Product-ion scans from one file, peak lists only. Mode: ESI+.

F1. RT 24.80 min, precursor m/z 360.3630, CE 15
73.0146; 2 / 126.1703; 2 / 155.0153; 2 / 170.9195; 3 / 184.8883; 3 / 190.1682; 2 / 224.0293; 7 / 225.0324; 2 / 230.9936; 3 / 277.9351; 2 / 292.0150; 2 / 295.6769; 2 / 301.7165; 2 / 322.0651; 1 / 336.8591; 2 / 360.3621; 100

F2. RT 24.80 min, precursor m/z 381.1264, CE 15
173.0785; 100 / 175.0024; 7 / 195.1216; 4 / 228.9978; 26 / 230.9938; 8 / 231.0371; 5 / 232.9916; 4 / 244.8448; 5 / 244.9716; 9 / 361.2205; 4 / 363.2881; 4

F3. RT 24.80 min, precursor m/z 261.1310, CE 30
261.1309; 100

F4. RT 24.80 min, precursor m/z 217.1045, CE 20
217.1048; 100

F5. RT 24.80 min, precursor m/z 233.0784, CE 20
54.0535; 3 / 96.9219; 7 / 163.0281; 10 / 172.8362; 6 / 174.9890; 5 / 196.1290; 6 / 215.0891; 12 / 233.0791; 100

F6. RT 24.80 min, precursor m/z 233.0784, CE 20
65.8883; 4 / 96.9217; 3 / 152.8390; 3 / 163.0280; 6 / 167.1895; 2 / 175.1316; 3 / 176.9644; 3 / 189.0439; 5 / 194.9112; 4 / 206.2017; 3 / 207.0545; 5 / 215.0893; 9 / 233.0789; 100

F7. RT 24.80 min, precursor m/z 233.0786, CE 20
65.0673; 2 / 96.9218; 6 / 142.1817; 2 / 151.1287; 3 / 163.0284; 8 / 171.8042; 3 / 178.2293; 6 / 207.0547; 5 / 209.9783; 3 / 214.7597; 2 / 215.0895; 8 / 233.0789; 100

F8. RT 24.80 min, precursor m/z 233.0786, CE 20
82.8716; 4 / 96.0625; 3 / 96.9219; 9 / 122.0613; 2 / 160.8793; 4 / 163.0279; 4 / 207.0537; 8 / 215.0891; 10 / 230.0712; 3 / 233.0790; 100

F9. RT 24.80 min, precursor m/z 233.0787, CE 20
50.0631; 2 / 52.9506; 2 / 92.1292; 3 / 96.9218; 11 / 98.9577; 2 / 135.8732; 3 / 140.8784; 3 / 163.0277; 8 / 166.0797; 2 / 171.1917; 3 / 186.0439; 3 / 189.0439; 8 / 195.0784; 3 / 207.0547; 7 / 209.9784; 8 / 215.0889; 8 / 217.9701; 3 / 233.0789; 100

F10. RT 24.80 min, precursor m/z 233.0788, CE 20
88.8727; 3 / 88.9216; 3 / 96.9218; 8 / 163.0278; 10 / 175.1315; 5 / 183.1815; 2 / 187.0619; 1 / 189.0441; 3 / 193.9706; 3 / 195.8375; 2 / 201.2568; 3 / 207.0543; 6 / 209.9784; 4 / 215.0892; 7 / 218.2035; 2 / 224.1218; 2 / 233.0789; 100

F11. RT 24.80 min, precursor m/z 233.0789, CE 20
75.0062; 2 / 76.9947; 3 / 96.9220; 6 / 153.0288; 8 / 163.0279; 5 / 178.2139; 3 / 207.0547; 5 / 209.9790; 4 / 215.0896; 4 / 233.0792; 100

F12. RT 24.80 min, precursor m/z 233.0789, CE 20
78.0771; 2 / 107.8607; 3 / 118.1578; 3 / 119.0017; 3 / 126.8448; 3 / 136.0459; 3 / 153.0295; 5 / 163.0283; 6 / 163.1857; 3 / 178.2153; 4 / 189.0440; 6 / 194.9124; 3 / 207.0545; 5 / 209.9786; 4 / 210.0672; 3 / 210.8991; 4 / 211.0921; 3 / 215.0896; 5 / 233.0793; 100

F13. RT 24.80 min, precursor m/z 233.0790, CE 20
88.0625; 3 / 96.8939; 3 / 96.9220; 4 / 114.9912; 3 / 125.9362; 4 / 151.1540; 3 / 153.0290; 6 / 163.0285; 5 / 169.0208; 3 / 173.8502; 3 / 181.0847; 3 / 185.1925; 3 / 187.8833; 4 / 193.0937; 3 / 194.9121; 5 / 207.0537; 4 / 210.8997; 5 / 215.0897; 7 / 233.0793; 100

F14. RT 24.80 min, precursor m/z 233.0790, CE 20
55.9325; 3 / 84.9601; 4 / 96.9220; 5 / 163.0282; 4 / 169.9527; 3 / 189.0438; 4 / 194.9113; 4 / 207.0550; 4 / 215.0894; 7 / 233.0793; 100

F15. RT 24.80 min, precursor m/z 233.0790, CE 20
62.0502; 3 / 82.9320; 2 / 90.9782; 3 / 96.9219; 4 / 118.9254; 2 / 127.9311; 3 / 153.0287; 4 / 163.0281; 7 / 174.1276; 3 / 175.1310; 4 / 207.0541; 6 / 233.0792; 100

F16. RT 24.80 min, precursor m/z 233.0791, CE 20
85.8766; 2 / 102.8555; 3 / 112.8845; 4 / 134.8786; 2 / 153.0289; 3 / 163.0285; 6 / 178.2285; 11 / 207.0543; 6 / 209.9791; 4 / 217.8028; 4 / 221.8533; 4 / 233.0793; 100

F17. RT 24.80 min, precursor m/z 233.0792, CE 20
96.9219; 6 / 109.0232; 3 / 141.0887; 3 / 153.0288; 11 / 163.0280; 8 / 170.8866; 2 / 174.1278; 3 / 175.1313; 4 / 207.0549; 3 / 209.9782; 3 / 210.8989; 6 / 215.0894; 4 / 233.0791; 100

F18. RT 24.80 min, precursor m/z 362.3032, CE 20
55.0750; 1 / 66.0208; 1 / 74.9103; 1 / 80.9479; 1 / 89.0600; 1 / 89.9042; 1 / 90.9766; 5 / 98.0869; 1 / 102.9564; 1 / 158.9645; 2 / 172.9156; 1 / 175.8272; 1 / 178.2257; 3 / 199.9489; 1 / 224.0294; 1 / 310.7350; 1 / 362.3030; 100

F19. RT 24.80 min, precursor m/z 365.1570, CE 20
53.9708; 1 / 61.0246; 2 / 189.8794; 2 / 220.2674; 2 / 270.2994; 2 / 273.9692; 2 / 315.0118; 2 / 365.1573; 100

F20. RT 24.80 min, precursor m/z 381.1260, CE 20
90.9766; 6 / 173.0785; 100 / 184.8891; 10 / 228.9983; 20 / 230.9934; 6 / 238.9984; 4 / 244.8452; 9

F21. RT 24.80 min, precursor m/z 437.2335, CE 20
59.8993; 1 / 79.8766; 1 / 90.9770; 1 / 106.9085; 1 / 115.9867; 1 / 139.0759; 1 / 147.9316; 1 / 148.0441; 1 / 178.2253; 3 / 288.9221; 3 / 306.9451; 1 / 321.0280; 2 / 437.2361; 100

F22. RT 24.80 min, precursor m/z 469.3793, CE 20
61.0063; 2 / 115.9989; 3 / 181.9206; 3 / 190.0766; 3 / 218.0641; 3 / 229.9585; 2 / 241.9977; 3 / 287.1747; 10 / 373.3515; 3 / 403.0891; 3 / 469.3791; 100

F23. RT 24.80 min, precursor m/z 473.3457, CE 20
80.9480; 3 / 90.9767; 1 / 121.9062; 1 / 126.9434; 1 / 171.8667; 1 / 178.2151; 2 / 185.9006; 1 / 346.6637; 1 / 350.1239; 1 / 410.3472; 1 / 473.3457; 100

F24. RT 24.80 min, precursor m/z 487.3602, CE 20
52.0712; 1 / 65.9580; 1 / 88.9548; 1 / 96.0544; 1 / 98.9179; 1 / 101.9236; 1 / 198.2178; 1 / 237.1427; 1 / 255.0265; 1 / 258.7096; 1 / 299.3596; 1 / 307.3582; 1 / 312.3842; 1 / 315.7566; 1 / 332.7206; 1 / 355.3020; 1 / 487.3606; 100

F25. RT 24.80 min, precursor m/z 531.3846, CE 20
52.0626; 2 / 105.0829; 2 / 111.8700; 2 / 115.0422; 1 / 133.1138; 2 / 203.1358; 2 / 218.8429; 2 / 253.9205; 2 / 265.1507; 2 / 282.7974; 2 / 298.8650; 2 / 324.1908; 2 / 531.3868; 100

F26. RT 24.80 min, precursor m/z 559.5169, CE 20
55.9976; 2 / 59.8972; 2 / 68.0008; 2 / 70.0553; 2 / 91.9672; 3 / 100.9895; 3 / 178.2244; 11 / 302.7542; 2 / 347.6654; 4 / 405.1794; 3 / 427.0579; 3 / 549.5130; 3 / 559.5172; 100

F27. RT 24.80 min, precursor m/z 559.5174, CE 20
58.0123; 3 / 59.9170; 2 / 93.0706; 3 / 113.0935; 3 / 149.8734; 2 / 153.8822; 2 / 183.9420; 3 / 184.1395; 3 / 206.8118; 3 / 273.9109; 3 / 299.0167; 3 / 385.9570; 2 / 432.8875; 3 / 559.5171; 100

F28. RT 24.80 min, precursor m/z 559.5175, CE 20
55.0859; 2 / 58.9615; 3 / 73.0688; 3 / 82.0231; 2 / 148.1366; 4 / 178.2263; 6 / 187.1721; 3 / 241.9446; 2 / 279.9618; 4 / 287.9349; 4 / 289.0497; 3 / 310.8793; 3 / 369.9398; 2 / 385.4373; 3 / 400.8858; 3 / 401.0931; 3 / 443.4182; 3 / 460.7215; 3 / 492.6885; 3 / 533.6796; 3 / 535.6867; 3 / 559.5175; 100

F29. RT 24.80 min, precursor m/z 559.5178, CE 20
80.9475; 3 / 126.1075; 2 / 133.0858; 3 / 150.9620; 2 / 153.8987; 2 / 178.2255; 8 / 473.7862; 2 / 479.4611; 3 / 490.2223; 2 / 559.5173; 100

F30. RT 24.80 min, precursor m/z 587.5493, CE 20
84.0767; 4 / 87.0440; 8 / 98.0195; 5 / 116.8506; 2 / 117.0022; 3 / 127.8583; 3 / 178.2136; 3 / 233.7332; 4 / 255.8640; 4 / 288.9224; 4 / 361.7321; 4 / 373.0150; 4 / 418.9151; 4 / 437.8245; 4 / 464.4136; 4 / 587.5491; 100

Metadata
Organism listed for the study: Homo sapiens
Study: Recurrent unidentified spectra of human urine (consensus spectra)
